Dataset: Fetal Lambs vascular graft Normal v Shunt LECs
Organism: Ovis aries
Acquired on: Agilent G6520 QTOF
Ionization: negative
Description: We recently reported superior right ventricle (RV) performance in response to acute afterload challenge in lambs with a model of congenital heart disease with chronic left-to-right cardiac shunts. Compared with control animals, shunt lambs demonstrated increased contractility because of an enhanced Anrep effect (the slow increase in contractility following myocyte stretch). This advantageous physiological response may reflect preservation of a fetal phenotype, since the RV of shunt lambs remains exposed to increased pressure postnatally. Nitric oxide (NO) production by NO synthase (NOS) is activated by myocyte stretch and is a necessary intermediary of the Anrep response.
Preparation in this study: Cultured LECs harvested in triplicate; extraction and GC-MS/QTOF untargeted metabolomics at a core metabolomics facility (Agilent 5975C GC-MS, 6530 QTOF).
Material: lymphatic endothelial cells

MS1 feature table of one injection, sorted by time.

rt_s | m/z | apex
1132 | 418.912 | 1.7e3
1132 | 868.070 | 1.5e3
1132 | 661.502 | 1.5e3
1132 | 891.009 | 1.4e3
1132 | 186.992 | 1.1e3
1132 | 436.054 | 9.0e2
1133 | 463.011 | 2.3e3
1133 | 890.042 | 1.1e3
1133 | 159.014 | 1.1e3
1134 | 504.994 | 2.0e3
1134 | 543.976 | 2.0e3
1134 | 328.043 | 1.3e3
1134 | 883.007 | 9.4e2
1135 | 172.830 | 1.1e3
1136 | 525.978 | 1.8e3
1136 | 485.979 | 1.4e3
1136 | 366.935 | 9.0e2
1137 | 565.954 | 1.2e3
1138 | 197.039 | 1.4e3
1138 | 194.883 | 1.4e3
1138 | 136.942 | 1.2e3
1138 | 176.977 | 1.1e3
1139 | 956.975 | 2.0e3
1139 | 171.139 | 1.4e3
1140 | 954.986 | 1.8e3
1140 | 193.029 | 1.7e3
1141 | 258.915 | 1.1e3
1142 | 400.905 | 2.3e3
1142 | 223.022 | 1.1e3
1142 | 323.928 | 9.0e2
1143 | 243.967 | 9.4e2
1144 | 227.942 | 9.2e2
1145 | 594.001 | 1.5e3
1145 | 615.975 | 1.2e3
1145 | 325.185 | 9.0e2
1146 | 161.005 | 9.5e2
1147 | 303.457 | 1.1e3
1148 | 278.939 | 2.3e3
1148 | 625.940 | 1.6e3
1148 | 393.905 | 1.2e3
1148 | 204.924 | 9.3e2
1149 | 358.912 | 1.6e3
1149 | 863.919 | 1.4e3
1149 | 278.872 | 1.2e3
1149 | 352.966 | 1.1e3
1149 | 138.979 | 9.0e2
1150 | 611.949 | 1.9e3
1150 | 609.944 | 1.3e3
1150 | 418.876 | 1.0e3
1150 | 978.971 | 9.7e2
1150 | 196.918 | 9.1e2
1150 | 612.944 | 8.8e2
1151 | 1056.927 | 1.2e3
1151 | 545.967 | 9.6e2
1152 | 547.944 | 1.4e3
1152 | 567.940 | 1.3e3
1152 | 537.988 | 1.1e3
1152 | 622.937 | 9.6e2
1152 | 545.958 | 9.3e2
1153 | 605.981 | 1.8e3
1153 | 260.863 | 1.7e3
1153 | 276.947 | 1.2e3
1153 | 236.995 | 1.1e3
1153 | 116.071 | 1.0e3
1154 | 538.949 | 2.2e3
1154 | 408.006 | 1.1e3
1154 | 509.949 | 1.1e3
1154 | 792.439 | 9.1e2
1154 | 571.921 | 8.7e2
1155 | 264.476 | 1.7e3
1155 | 543.943 | 1.6e3
1155 | 254.902 | 1.5e3
1155 | 565.928 | 1.3e3
1155 | 866.005 | 1.2e3
1156 | 234.914 | 2.2e3
1156 | 176.974 | 1.4e3
1156 | 567.934 | 1.4e3
1156 | 311.470 | 1.3e3
1156 | 134.962 | 1.1e3
1156 | 478.881 | 1.0e3
1158 | 408.858 | 1.2e3
1158 | 354.854 | 1.1e3
1158 | 372.968 | 9.4e2
1158 | 176.044 | 8.9e2
1159 | 305.217 | 1.1e3
1159 | 265.148 | 9.3e2
1160 | 171.137 | 1.3e3
1161 | 196.878 | 1.2e3
1161 | 278.945 | 9.4e2
1162 | 325.182 | 1.1e3
1162 | 300.990 | 1.0e3
1162 | 496.883 | 9.0e2
1164 | 122.032 | 1.9e3
1164 | 436.860 | 1.3e3
1164 | 414.831 | 1.1e3
1165 | 265.148 | 1.0e3
1165 | 216.923 | 9.2e2
1166 | 256.899 | 1.1e3
1167 | 292.891 | 1.8e3
1167 | 173.956 | 1.4e3
1168 | 474.841 | 2.0e3
1168 | 605.998 | 1.8e3
1168 | 440.856 | 1.0e3
1169 | 116.957 | 1.9e3
1169 | 193.025 | 1.7e3
1169 | 408.859 | 1.0e3
1170 | 706.993 | 1.8e3
1170 | 229.013 | 1.2e3
1171 | 396.861 | 2.0e3
1171 | 77.040 | 1.5e3
1171 | 412.830 | 1.3e3
1172 | 336.897 | 2.2e3
1172 | 433.295 | 1.9e3
1172 | 234.917 | 1.3e3
1172 | 282.251 | 1.3e3
1172 | 256.236 | 1.0e3
1173 | 436.853 | 1.1e3
1173 | 256.895 | 9.1e2
1173 | 199.171 | 8.9e2
1173 | 352.851 | 8.8e2
1174 | 372.966 | 9.0e2
1175 | 159.013 | 1.1e3
1175 | 424.838 | 9.7e2
1175 | 372.972 | 9.2e2
1175 | 623.955 | 8.7e2
1176 | 484.984 | 1.5e3
1176 | 252.907 | 1.4e3
1176 | 222.027 | 1.0e3
1176 | 565.944 | 9.6e2
1177 | 541.972 | 2.3e3
1177 | 807.989 | 1.3e3
1177 | 691.975 | 1.2e3
1177 | 487.967 | 9.1e2
1177 | 300.996 | 9.1e2
1177 | 227.201 | 9.0e2
1178 | 464.489 | 1.7e3
1178 | 276.946 | 1.5e3
1178 | 486.970 | 1.5e3
1179 | 545.984 | 2.2e3
1179 | 501.971 | 1.9e3
1179 | 685.501 | 1.9e3
1179 | 344.039 | 1.5e3
1179 | 581.953 | 1.5e3
1179 | 150.042 | 1.2e3
1179 | 460.987 | 1.1e3
1179 | 176.045 | 8.8e2
1180 | 928.993 | 2.1e3
1180 | 674.509 | 1.7e3
1180 | 597.967 | 1.5e3
1180 | 148.966 | 1.2e3
1180 | 474.975 | 1.1e3
1180 | 491.988 | 9.9e2
1181 | 159.015 | 1.2e3
1181 | 134.961 | 1.2e3
1181 | 547.958 | 1.1e3
1181 | 448.014 | 9.0e2
1182 | 851.129 | 1.9e3
1182 | 743.053 | 1.2e3
1182 | 436.861 | 1.2e3
1182 | 443.258 | 1.1e3
1182 | 234.914 | 1.0e3
1182 | 291.199 | 9.2e2
1184 | 197.038 | 1.6e3
1184 | 804.979 | 1.5e3
1184 | 176.972 | 1.4e3
1184 | 278.944 | 1.2e3
1185 | 503.967 | 9.4e2
1185 | 311.171 | 8.9e2
1186 | 425.058 | 1.6e3
1186 | 825.966 | 1.4e3
1187 | 138.980 | 1.7e3
1187 | 433.296 | 1.5e3
1187 | 156.943 | 1.1e3
1188 | 362.950 | 1.9e3
1188 | 424.949 | 1.8e3
1188 | 722.941 | 1.8e3
1188 | 292.892 | 1.5e3
1188 | 236.996 | 1.2e3
1188 | 223.021 | 1.2e3
1189 | 438.945 | 2.1e3
1189 | 702.940 | 1.5e3
1189 | 536.901 | 1.4e3
1190 | 194.880 | 1.7e3
1190 | 174.952 | 1.6e3
1190 | 288.942 | 1.0e3
1190 | 320.978 | 8.9e2
1190 | 352.849 | 8.9e2
1191 | 399.954 | 1.7e3
1191 | 382.942 | 1.2e3
1191 | 300.992 | 1.1e3
1192 | 258.922 | 1.6e3
1192 | 396.856 | 1.1e3
1193 | 433.290 | 1.2e3
1195 | 207.064 | 2.4e3
1196 | 1170.095 | 1.5e3
1197 | 830.599 | 2.4e3
1197 | 453.529 | 1.6e3
1197 | 472.527 | 1.4e3
1197 | 890.061 | 1.0e3
1197 | 838.090 | 1.0e3
1197 | 135.048 | 1.0e3
1197 | 250.020 | 9.5e2
1198 | 357.086 | 2.0e3
1198 | 407.547 | 1.7e3
1198 | 910.045 | 1.1e3
1198 | 928.052 | 1.1e3
1198 | 849.078 | 1.0e3
1198 | 254.942 | 9.7e2
1199 | 415.541 | 1.8e3
1199 | 408.860 | 1.3e3
1199 | 575.082 | 1.1e3
1199 | 254.697 | 9.7e2
1199 | 1176.232 | 9.2e2
1200 | 272.957 | 2.3e3
1200 | 211.001 | 2.2e3
1200 | 352.920 | 1.2e3
1200 | 243.485 | 1.2e3
1200 | 841.084 | 1.2e3
1200 | 827.093 | 1.1e3
1200 | 741.093 | 9.9e2
1200 | 1091.588 | 1.8e3
1200 | 196.878 | 1.2e3
1200 | 203.014 | 9.8e2
1200 | 422.533 | 9.8e2
1200 | 854.070 | 9.4e2
1200 | 419.048 | 8.9e2
1202 | 315.021 | 2.4e3
1202 | 344.035 | 2.1e3
1202 | 847.073 | 1.7e3
1202 | 1092.583 | 1.5e3
1202 | 698.011 | 1.3e3
1202 | 868.053 | 1.1e3
1202 | 325.184 | 9.5e2
1202 | 383.548 | 9.5e2
1202 | 285.022 | 9.4e2
1202 | 414.824 | 9.1e2
1202 | 824.108 | 9.1e2
1202 | 251.015 | 9.0e2
1202 | 395.551 | 2.1e3
1202 | 410.854 | 1.4e3
1202 | 674.063 | 1.1e3
1202 | 264.036 | 1.0e3
1202 | 440.849 | 9.9e2
1203 | 395.546 | 2.4e3
1203 | 252.906 | 1.2e3
1203 | 236.995 | 1.1e3
1203 | 171.138 | 1.1e3
1203 | 695.013 | 1.0e3
1204 | 665.038 | 2.2e3
1204 | 948.517 | 1.9e3
1204 | 815.077 | 1.1e3
1204 | 652.028 | 1.1e3
1204 | 699.009 | 1.0e3
1204 | 959.501 | 9.1e2
1204 | 822.100 | 9.0e2
1205 | 605.993 | 2.4e3
1205 | 814.085 | 1.8e3
1205 | 272.473 | 1.5e3
1205 | 949.510 | 1.5e3
1205 | 271.971 | 1.4e3
1205 | 278.939 | 1.1e3
1205 | 265.031 | 1.0e3
1206 | 389.042 | 1.4e3
1206 | 555.443 | 1.2e3
1206 | 282.457 | 1.1e3
1206 | 227.200 | 9.9e2
1206 | 583.930 | 9.9e2
1206 | 159.016 | 9.5e2
1206 | 320.024 | 9.3e2
1207 | 581.936 | 1.7e3
1207 | 546.953 | 1.7e3
1207 | 671.019 | 1.5e3
1207 | 172.831 | 9.3e2
1207 | 545.451 | 9.1e2
1207 | 311.169 | 8.8e2
1208 | 533.966 | 1.5e3
1209 | 554.946 | 2.2e3
1209 | 276.947 | 1.4e3
1209 | 784.071 | 8.9e2
1210 | 398.538 | 1.8e3
1210 | 780.038 | 1.7e3
1210 | 554.940 | 1.6e3
1210 | 378.529 | 1.6e3
1210 | 424.006 | 1.3e3
1210 | 555.940 | 1.0e3
1210 | 563.941 | 8.9e2
1211 | 380.542 | 1.8e3
1211 | 176.970 | 1.6e3
1211 | 655.516 | 1.3e3
1211 | 559.937 | 1.2e3
1212 | 655.022 | 2.0e3
1212 | 383.546 | 1.3e3
1212 | 625.956 | 1.1e3
1213 | 788.079 | 2.3e3
1213 | 625.947 | 9.7e2
1213 | 666.021 | 9.2e2
1214 | 252.906 | 1.2e3
1215 | 251.013 | 1.2e3
1215 | 414.826 | 9.4e2
1217 | 636.013 | 1.4e3
1217 | 256.234 | 9.2e2
1218 | 174.954 | 1.8e3
1220 | 166.024 | 1.4e3
1220 | 395.868 | 1.1e3
1222 | 456.832 | 1.4e3
1223 | 248.970 | 1.9e3
1223 | 194.883 | 1.7e3
1223 | 194.933 | 1.4e3
1223 | 265.150 | 9.0e2
1224 | 176.969 | 1.3e3
1224 | 278.941 | 1.1e3
1225 | 605.994 | 1.7e3
1225 | 252.906 | 1.3e3
1225 | 276.949 | 1.2e3
1225 | 300.991 | 9.7e2
1226 | 193.028 | 1.9e3
1226 | 229.012 | 1.3e3
1226 | 425.528 | 1.3e3
1227 | 360.965 | 9.5e2
1228 | 370.872 | 9.8e2
1228 | 176.929 | 9.3e2
1229 | 448.002 | 1.3e3
1229 | 473.847 | 1.0e3
1230 | 289.033 | 1.2e3
1230 | 251.017 | 1.1e3
1231 | 440.858 | 1.3e3
1231 | 422.852 | 9.2e2
1232 | 305.217 | 1.1e3
1233 | 398.858 | 1.2e3
1234 | 194.936 | 1.8e3
1235 | 259.022 | 1.1e3
1235 | 362.049 | 1.1e3
1235 | 300.993 | 9.8e2
1235 | 318.512 | 9.8e2
1236 | 397.864 | 1.7e3
1237 | 274.882 | 1.2e3
1237 | 176.045 | 9.4e2
1237 | 434.870 | 9.1e2
1239 | 192.882 | 1.6e3
1239 | 325.183 | 1.1e3
1239 | 338.896 | 1.0e3
1239 | 234.918 | 1.0e3
1239 | 209.004 | 9.2e2
1240 | 433.294 | 2.1e3
1241 | 248.971 | 1.8e3
1241 | 176.929 | 1.3e3
1241 | 337.902 | 9.4e2
1241 | 396.217 | 9.4e2
1242 | 161.005 | 9.8e2
1242 | 424.840 | 9.7e2
1243 | 176.972 | 1.4e3
1244 | 414.856 | 1.6e3
1244 | 252.905 | 1.3e3
1244 | 199.169 | 9.2e2
1246 | 174.955 | 1.9e3
1246 | 229.013 | 1.1e3
1247 | 193.007 | 2.1e3
1247 | 166.022 | 1.7e3
1247 | 234.922 | 1.1e3
1247 | 291.201 | 8.9e2
1248 | 282.251 | 1.4e3
1248 | 500.875 | 9.8e2
1248 | 293.890 | 9.3e2
1249 | 227.201 | 1.1e3
1250 | 370.868 | 1.2e3
1250 | 274.879 | 9.6e2
1250 | 199.168 | 9.5e2
1251 | 412.830 | 1.9e3
1251 | 254.901 | 1.9e3
1251 | 171.138 | 1.3e3
1251 | 234.920 | 9.0e2
1252 | 417.526 | 2.2e3
1252 | 193.025 | 1.6e3
1253 | 218.925 | 1.1e3
1253 | 216.921 | 1.1e3
1253 | 407.278 | 9.1e2
1255 | 223.020 | 1.2e3
1255 | 280.943 | 9.0e2
1257 | 456.830 | 1.8e3
1257 | 166.022 | 1.4e3
1258 | 257.921 | 9.0e2
1259 | 134.964 | 1.5e3
1259 | 408.864 | 1.2e3
1259 | 172.831 | 8.9e2
1260 | 233.040 | 1.1e3
1261 | 318.511 | 1.4e3
1261 | 191.014 | 1.2e3
1261 | 236.996 | 1.1e3
1262 | 358.878 | 9.5e2
1263 | 280.235 | 9.2e2
1264 | 196.884 | 1.2e3
1264 | 209.005 | 1.1e3
1264 | 463.985 | 9.2e2
1265 | 438.854 | 1.6e3
1265 | 176.970 | 1.5e3
1265 | 256.899 | 1.3e3
1265 | 337.898 | 1.2e3
1265 | 280.936 | 9.9e2
1265 | 443.255 | 9.2e2
1265 | 300.987 | 9.1e2
